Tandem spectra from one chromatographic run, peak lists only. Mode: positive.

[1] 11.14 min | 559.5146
strong (>30%): 559.5158
medium (5-30%): 357.1472
weak (<5%): 425.1313 90.9766 278.1687 162.9977 103.9435 210.1673 89.9323

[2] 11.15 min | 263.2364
strong (>30%): 263.2366 95.0856 81.0701 109.1012 245.2263
medium (5-30%): 123.1169 121.1012 161.1327 133.1011 93.0700 135.1169 147.1167 107.0856 79.0543

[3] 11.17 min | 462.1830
strong (>30%): 334.2712 320.2556
medium (5-30%): 335.2743 312.2888 321.2591 90.9767 280.2630 158.9642 313.2916
weak (<5%): 226.9516

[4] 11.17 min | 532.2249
strong (>30%): 532.2252 374.3029 404.3128
medium (5-30%): 292.1877 375.3069 390.2972 234.1464 90.9766 405.3164 158.9643 293.1917 391.3013 107.9667 226.9516

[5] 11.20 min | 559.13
strong (>30%): 559.1313
weak (<5%): 90.9765 131.0491 226.9528 218.9201 359.0665 501.3766 91.0575 358.0669 82.9448 158.9634 360.0677 287.0063 135.0027

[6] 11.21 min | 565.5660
strong (>30%): 282.2778 310.3088 226.9516 281.2946 309.3256
medium (5-30%): 311.3129 299.3049 283.2818 327.3367 158.9641 90.9766 565.5662 300.3083
weak (<5%): 328.3397

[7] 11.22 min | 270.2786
strong (>30%): 270.2788 158.1540
medium (5-30%): 135.0028
weak (<5%): 159.1568

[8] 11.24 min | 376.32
strong (>30%): 376.3203 156.1384
medium (5-30%): 100.0759

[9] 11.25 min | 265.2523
strong (>30%): 265.2521 83.0856 97.1012 95.0855 247.2418 81.0700 135.1167 129.9875
medium (5-30%): 121.1011 109.1012 149.1325 111.1168 107.0855 248.2455

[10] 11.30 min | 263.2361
strong (>30%): 263.2365 95.0855 81.0700 109.1012 245.2262
medium (5-30%): 123.1167 121.1012 133.1010 93.0699 161.1326 119.0855 147.1167 163.1479 149.1329

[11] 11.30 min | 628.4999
strong (>30%): 89.0598 133.0860
medium (5-30%): 177.1124 85.1014 587.5485 87.0441 285.2784 117.0910 83.0857 329.3041
weak (<5%): 611.4722 97.1011 357.1469 131.0337

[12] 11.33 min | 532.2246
strong (>30%): 532.2258 374.3028 404.3134
medium (5-30%): 375.3063 306.2034 390.2977 292.1873 248.1617 405.3170 90.9767 158.9640 234.1468 307.2064 391.3019

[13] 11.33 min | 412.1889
strong (>30%): 371.1628
medium (5-30%): 372.1661

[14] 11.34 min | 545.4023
strong (>30%): 545.4036 371.1628
weak (<5%): 341.1554 505.2124 129.9872 117.0912 115.0752 107.0857 542.8935 411.1613 452.2898 345.2105 173.9075 90.9765

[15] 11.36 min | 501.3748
strong (>30%): 501.3776
medium (5-30%): 403.2038 347.1397 459.2642
weak (<5%): 291.0805 90.9767 158.9650 401.2566 129.9883 95.0863 162.9989 406.0903

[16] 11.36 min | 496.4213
strong (>30%): 371.1627
medium (5-30%): 89.0598 133.0859 172.1156 80.9479
weak (<5%): 283.1736 128.1431 107.9668 116.0527 156.1387 429.1180

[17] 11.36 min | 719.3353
strong (>30%): 371.1627
medium (5-30%): 719.3375 372.1660 226.9517
weak (<5%): 90.9767 158.9639

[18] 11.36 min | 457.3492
strong (>30%): 457.3508
medium (5-30%): 116.0529 416.1908 172.1155 417.1851 372.1665 173.1191
weak (<5%): 184.8893 373.1595 117.0563 174.1119 118.0489 371.1635 119.0853

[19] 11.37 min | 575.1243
strong (>30%): 371.1628
medium (5-30%): 372.1660 439.1494 440.1530
weak (<5%): 455.3331

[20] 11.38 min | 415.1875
strong (>30%): 116.0529 172.1155 415.1880
medium (5-30%): 173.1187 119.0855 117.0568
weak (<5%): 300.1411 374.1633

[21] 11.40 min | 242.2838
strong (>30%): 242.2842 107.9668
medium (5-30%): 85.1013 90.9766
weak (<5%): 106.9505

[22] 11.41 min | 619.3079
strong (>30%): 619.3084
medium (5-30%): 499.3613 500.3645
weak (<5%): 171.1496 154.1227 307.2372 539.3578 142.9382 540.3585 87.0442 435.3986 265.0995 609.4196 91.9272

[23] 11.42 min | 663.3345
strong (>30%): 663.3365
medium (5-30%): 543.3865 87.0442
weak (<5%): 544.3893 495.2674 439.2028 383.1420 607.3941 551.3275 496.2680 440.2071 117.0910 154.1224 327.0769

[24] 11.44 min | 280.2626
strong (>30%): 81.0700 95.0855 109.1011 245.2265 263.2367 83.0856 280.2631 133.1010 97.1012 121.1011 123.1166 119.0854 147.1164
medium (5-30%): 107.0855

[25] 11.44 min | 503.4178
strong (>30%): 503.4193
weak (<5%): 89.0598 304.2611 336.2331 90.9766 471.3933 129.9887 463.1922 472.3951 457.2765 107.9666 133.0861 303.2463 407.3360

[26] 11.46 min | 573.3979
strong (>30%): 573.3976
medium (5-30%): 371.1634 90.9767 216.9236 80.9479 158.9643
weak (<5%): 226.9518 107.9665 95.0855 243.9398 439.1487 533.3019 85.0643 135.0789

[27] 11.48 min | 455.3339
strong (>30%): 455.3326 371.1629
medium (5-30%): 184.8889 373.1615 415.1896 252.8763 172.1152 90.9766
weak (<5%): 116.0530 82.9450

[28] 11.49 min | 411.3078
strong (>30%): 371.1628
medium (5-30%): 116.0528 172.1155 411.3088
weak (<5%): 174.1109 107.9670 118.0487

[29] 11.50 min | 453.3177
strong (>30%): 371.1628 453.3186
medium (5-30%): 372.1666 413.1942 385.1778 90.9766 80.9480 386.1828
weak (<5%): 413.2646 158.9641 216.9224

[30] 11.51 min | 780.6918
strong (>30%): 780.6940 499.4226
medium (5-30%): 87.0441 500.4253
weak (<5%): 373.1677 90.9764 372.1664 117.0909 436.4429 578.2427 331.8374 451.1632 101.0709

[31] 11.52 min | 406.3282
strong (>30%): 406.3294 360.3239
medium (5-30%): 361.3273
weak (<5%): 135.0030

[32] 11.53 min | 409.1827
strong (>30%): 172.1155 116.0529
medium (5-30%): 204.0876 173.1189
weak (<5%): 89.0420 117.0567 205.0909

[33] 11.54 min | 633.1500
strong (>30%): 633.1507
medium (5-30%): 371.1634 226.9520 90.9768 158.9649 372.1637 439.1497
weak (<5%): 107.9670 358.0675 87.0444 80.9484 185.8602 342.8069 91.0673

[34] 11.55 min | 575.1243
strong (>30%): 371.1628
medium (5-30%): 372.1660 439.1501 440.1539

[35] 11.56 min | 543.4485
strong (>30%): 543.4518
medium (5-30%): 511.4223 512.4312
weak (<5%): 91.9277 135.0026 339.1592 217.0397 491.5775 494.1796 192.9696 221.1619 115.0228

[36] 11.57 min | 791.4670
strong (>30%): 791.4695 517.2755
medium (5-30%): 226.9513 216.9231 385.1789 518.2758 158.9636 90.9769 371.1618 80.9479 114.9776 121.1006 602.4809 335.4067

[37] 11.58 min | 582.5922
strong (>30%): 282.2779 281.2947
medium (5-30%): 299.3049 283.2819 537.5350 226.9514 538.5386 158.9644 90.9767 300.3088
weak (<5%): 243.9417 107.9667

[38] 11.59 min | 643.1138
strong (>30%): 371.1628 439.1497
medium (5-30%): 372.1664 87.0441 90.9767 440.1523 158.9639
weak (<5%): 226.9513 507.1368

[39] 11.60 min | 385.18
strong (>30%): 385.1794 324.3261
medium (5-30%): 107.9668 325.3291 90.9767
weak (<5%): 368.3895 95.0853 239.8901 383.1973 104.0084

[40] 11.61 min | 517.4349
strong (>30%): 517.4358
medium (5-30%): 90.9766 158.9644
weak (<5%): 107.9670 226.9508 485.4065 129.9875 124.1526 310.1736

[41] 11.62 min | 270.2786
strong (>30%): 270.2789
medium (5-30%): 135.0028 85.1013
weak (<5%): 124.0875 230.1412

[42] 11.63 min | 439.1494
strong (>30%): 371.1628
medium (5-30%): 372.1661 87.0441 399.1990
weak (<5%): 90.9767 82.9451 218.9197

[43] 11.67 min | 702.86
strong (>30%): 226.9517 158.9642 90.9767
medium (5-30%): 362.9261 87.0443
weak (<5%): 294.9384 430.9133 227.9550

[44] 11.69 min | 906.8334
strong (>30%): 226.9515 906.8371 158.9641 569.5023
medium (5-30%): 90.9765 362.9270 430.9157 91.0573 570.5054 359.0279 355.0699 239.0940 167.0559
weak (<5%): 299.0612

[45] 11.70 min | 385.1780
strong (>30%): 385.1803 324.3251
medium (5-30%): 107.9669 325.3288 368.3883 181.9490 147.0145 90.9764 104.0084
weak (<5%): 319.7957

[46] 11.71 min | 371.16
strong (>30%): 371.1631
medium (5-30%): 107.9666
weak (<5%): 82.9449 158.9636 283.2616 91.0576 298.7973 90.9768 297.2680 89.0600

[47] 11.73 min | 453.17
strong (>30%): 385.1786
medium (5-30%): 386.1819 371.1629 90.9768 80.9481 413.2090 372.1683 413.2670

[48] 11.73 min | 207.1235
strong (>30%): 165.1135 166.0975 124.0869 207.1244
medium (5-30%): 148.0868 83.0605 190.0974 149.0711 166.1188 150.0664 167.0802 125.0709
weak (<5%): 80.9481 149.1073

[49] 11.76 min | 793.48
strong (>30%): 385.1785 386.1814 453.1659
medium (5-30%): 521.1522 226.9513 90.9766 454.1703 522.1569 158.9643
weak (<5%): 216.9238 624.9349 493.5063 707.9041 387.1759

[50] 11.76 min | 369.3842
strong (>30%): 324.3257 369.3850 325.3292
medium (5-30%): 107.9666 90.9767 80.9478
weak (<5%): 158.9641 216.9236

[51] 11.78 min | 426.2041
strong (>30%): 385.1786
medium (5-30%): 386.1817

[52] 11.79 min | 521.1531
strong (>30%): 385.1785 386.1818
medium (5-30%): 453.1658
weak (<5%): 90.9767

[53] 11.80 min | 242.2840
strong (>30%): 242.2842 107.9668
medium (5-30%): 85.1013 90.9768
weak (<5%): 106.9506 175.0345

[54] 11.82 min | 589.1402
strong (>30%): 385.1784
medium (5-30%): 386.1816 453.1656 454.1698 90.9766

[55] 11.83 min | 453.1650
strong (>30%): 385.1785 386.1816
medium (5-30%): 413.2663 371.1639
weak (<5%): 413.2093

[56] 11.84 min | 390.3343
strong (>30%): 149.0235
medium (5-30%): 390.3353 167.0339

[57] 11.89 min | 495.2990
strong (>30%): 495.2993
medium (5-30%): 386.1818 387.1786
weak (<5%): 413.2101 90.9765 89.0596 385.1778 413.3223 427.2172 158.9638 415.3286 133.0855 371.1324 332.2676

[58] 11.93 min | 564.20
strong (>30%): 282.2786 310.3097 281.2946
medium (5-30%): 209.1173 309.3253 237.1125 327.3378 299.3046 210.1210 238.1154
weak (<5%): 90.9767 107.9667

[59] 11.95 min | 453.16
strong (>30%): 385.1786 386.1815
medium (5-30%): 371.1629 413.2095 413.2679 80.9481 90.9767
weak (<5%): 372.1646

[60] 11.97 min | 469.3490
strong (>30%): 469.3497
medium (5-30%): 129.9875 265.9619
weak (<5%): 90.9766 385.1796 158.9639 197.9753 428.2284 226.9513 387.1814 155.0681

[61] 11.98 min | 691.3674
strong (>30%): 691.3658
medium (5-30%): 571.4183 226.9520 158.9641 90.9767 572.4224 216.9227
weak (<5%): 352.8969 80.9480 181.9300 129.9879 128.9621 386.4059

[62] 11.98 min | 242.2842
strong (>30%): 242.2842 107.9668
medium (5-30%): 85.1013 90.9767
weak (<5%): 106.9503 175.0336

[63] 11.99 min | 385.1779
strong (>30%): 385.1786
medium (5-30%): 324.3263
weak (<5%): 107.9669 181.9503 325.3280 109.1006

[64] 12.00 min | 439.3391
strong (>30%): 439.3392
medium (5-30%): 87.0441 371.1627 399.2054 372.1654
weak (<5%): 357.1465 399.2689 90.9770 129.9874 95.0860 129.1638 142.9377

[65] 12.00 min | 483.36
strong (>30%): 483.3656
medium (5-30%): 442.2294
weak (<5%): 256.2632 104.8983 456.8615 190.0543 133.0624 85.1018

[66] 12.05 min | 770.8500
strong (>30%): 226.9518 158.9644 90.9767
medium (5-30%): 362.9266 430.9150
weak (<5%): 227.9551 294.9385

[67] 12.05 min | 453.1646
strong (>30%): 385.1786 386.1817
medium (5-30%): 371.1624 413.2089 413.2670 90.9766
weak (<5%): 80.9481

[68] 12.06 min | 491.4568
strong (>30%): 210.1853
medium (5-30%): 227.2119 211.1887
weak (<5%): 474.4299

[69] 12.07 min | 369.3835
strong (>30%): 324.3256 369.3835 325.3286
medium (5-30%): 90.9765 80.9478 107.9665

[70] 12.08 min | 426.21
strong (>30%): 385.1785 386.1818
weak (<5%): 90.9767

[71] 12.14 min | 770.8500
strong (>30%): 226.9516 158.9642 90.9767
medium (5-30%): 362.9263 430.9142 294.9384
weak (<5%): 227.9548

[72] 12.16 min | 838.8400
strong (>30%): 226.9516 158.9641 90.9766
medium (5-30%): 362.9260 430.9135 87.0441
weak (<5%): 227.9550 294.9384 583.2535

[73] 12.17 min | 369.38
strong (>30%): 324.3257 369.3835 325.3287
medium (5-30%): 90.9768 107.9668

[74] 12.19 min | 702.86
strong (>30%): 226.9517 158.9642 90.9766
medium (5-30%): 362.9264 227.9548
weak (<5%): 430.9138 294.9380 87.0440

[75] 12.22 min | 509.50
strong (>30%): 254.2473 282.2778
medium (5-30%): 281.2942 253.2633 299.3047 271.2739 255.2509 283.2824 89.0597 133.0857 310.3099 170.0299 509.5014
weak (<5%): 226.2159

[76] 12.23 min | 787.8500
strong (>30%): 226.9517 158.9641 90.9767
medium (5-30%): 243.9415 87.0440 107.9668 691.4930 362.9275 379.9174 447.9040
weak (<5%): 175.9546 227.9553

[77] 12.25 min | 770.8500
strong (>30%): 226.9517 158.9641 90.9767
medium (5-30%): 362.9265 430.9140
weak (<5%): 294.9380 227.9552

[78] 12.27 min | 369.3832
strong (>30%): 324.3258 369.3838 325.3289
medium (5-30%): 90.9767 107.9667 80.9481 147.0142
weak (<5%): 87.9770

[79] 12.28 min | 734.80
strong (>30%): 226.9516 158.9641 90.9767
medium (5-30%): 362.9266 294.9375

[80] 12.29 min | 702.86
strong (>30%): 226.9516 158.9642 90.9766
medium (5-30%): 362.9264 430.9138 294.9389
weak (<5%): 227.9549

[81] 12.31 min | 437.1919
strong (>30%): 437.1914
medium (5-30%): 80.9480 90.9767 107.9668 216.9224 158.9641 104.0084
weak (<5%): 226.9517 233.0264 147.0138 89.0596 303.1203 133.0854 243.9404

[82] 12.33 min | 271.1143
strong (>30%): 271.1151 135.0028 230.1398
medium (5-30%): 231.1239 254.2474 162.9978 148.0869
weak (<5%): 124.0868 90.9767 225.1093 149.0702 136.0059

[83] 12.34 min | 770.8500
strong (>30%): 226.9517 158.9642 90.9766
medium (5-30%): 362.9263 430.9150
weak (<5%): 294.9382 227.9548

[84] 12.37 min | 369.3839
strong (>30%): 324.3257 369.3836 325.3291
medium (5-30%): 107.9666 90.9766 80.9480
weak (<5%): 147.0148

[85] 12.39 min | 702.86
strong (>30%): 226.9516 158.9641 90.9766
medium (5-30%): 362.9265 430.9131
weak (<5%): 294.9380 227.9551

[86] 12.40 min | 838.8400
strong (>30%): 226.9516 158.9641
medium (5-30%): 362.9262 90.9767 430.9134 294.9382
weak (<5%): 227.9546 87.0440 583.2501

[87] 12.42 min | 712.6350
strong (>30%): 712.6325
medium (5-30%): 457.3754 431.3594 432.3656
weak (<5%): 458.3778 90.9766 226.9495 467.0410 595.9902 129.9879 637.8283 367.7570

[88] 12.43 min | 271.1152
strong (>30%): 271.1151 135.0028 230.1402
medium (5-30%): 231.1243 162.9978 254.2479 148.0865
weak (<5%): 90.9765 225.1103 124.0869 189.1131 100.0759 213.1151 230.0909

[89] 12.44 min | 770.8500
strong (>30%): 226.9516 158.9642 90.9767
medium (5-30%): 362.9263 430.9137
weak (<5%): 294.9385

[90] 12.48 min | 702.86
strong (>30%): 226.9517 158.9642 90.9767
medium (5-30%): 362.9265 294.9386
weak (<5%): 430.9137 227.9554 87.0440

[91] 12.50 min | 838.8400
strong (>30%): 226.9517 158.9642
medium (5-30%): 362.9266 90.9767 430.9137 294.9373
weak (<5%): 227.9550 87.0443

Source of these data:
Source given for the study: environmental samples
MS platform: Q Exactive
Preparation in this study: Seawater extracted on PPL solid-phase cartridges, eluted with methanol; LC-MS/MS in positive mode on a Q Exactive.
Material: seawater dissolved organic matter
Method: positive mode
Extract: PPL solid-phase extraction
Data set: Marine DOM Hawaii K-Bay Survey
Accession: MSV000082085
